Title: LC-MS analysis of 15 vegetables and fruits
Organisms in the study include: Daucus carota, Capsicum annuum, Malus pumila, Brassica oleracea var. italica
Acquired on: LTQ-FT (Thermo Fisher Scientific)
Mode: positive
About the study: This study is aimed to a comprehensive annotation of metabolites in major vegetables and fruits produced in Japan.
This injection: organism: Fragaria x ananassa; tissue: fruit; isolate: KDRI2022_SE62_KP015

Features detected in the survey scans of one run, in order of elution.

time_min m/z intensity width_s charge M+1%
37.09 969.090 4.1e4 60 - -
37.09 254.084 2.6e4 25 - -
37.09 749.424 1.8e4 22 - -
37.16 325.113 6.2e4 65 - -
37.16 171.076 2.0e4 35 - -
37.22 969.078 3.5e4 37 - -
37.45 403.159 4.5e4 25 - -
37.52 579.176 7.2e4 33 1 34
37.52 293.029 4.1e4 25 - -
37.52 967.417 3.3e4 25 - -
37.52 237.088 1.4e4 21 - -
37.58 249.206 2.8e4 144 - -
37.63 583.110 4.8e4 20 - -
37.63 722.172 4.1e4 46 2 52
37.63 611.607 2.0e4 37 - -
37.63 272.112 1.5e4 56 - -
37.70 426.049 2.4e4 30 - -
37.78 751.768 2.3e4 46 - -
37.78 236.092 2.1e4 38 - -
37.85 445.161 5.5e4 19 - -
37.85 317.138 3.1e4 19 - -
37.85 670.710 2.7e4 83 - -
37.85 273.076 1.6e4 31 - -
37.85 563.835 1.5e4 39 - -
37.90 799.281 7.2e4 19 - -
37.90 405.169 4.7e4 14 - -
37.90 553.119 3.4e4 36 - -
37.90 847.070 3.2e4 66 - -
37.90 461.135 3.1e4 26 - -
37.90 145.049 1.7e4 23 - -
37.95 865.193 4.4e4 59 - -
38.02 254.102 4.6e4 251 - -
38.02 610.569 3.9e4 31 - -
38.02 959.667 3.3e4 27 - -
38.02 289.070 3.0e4 51 - -
38.14 866.202 6.9e4 51 2 82
38.22 1139.278 7.3e4 45 - -
38.30 579.177 7.1e4 16 - -
38.30 846.077 2.9e4 31 - -
38.37 351.128 7.0e4 24 - -
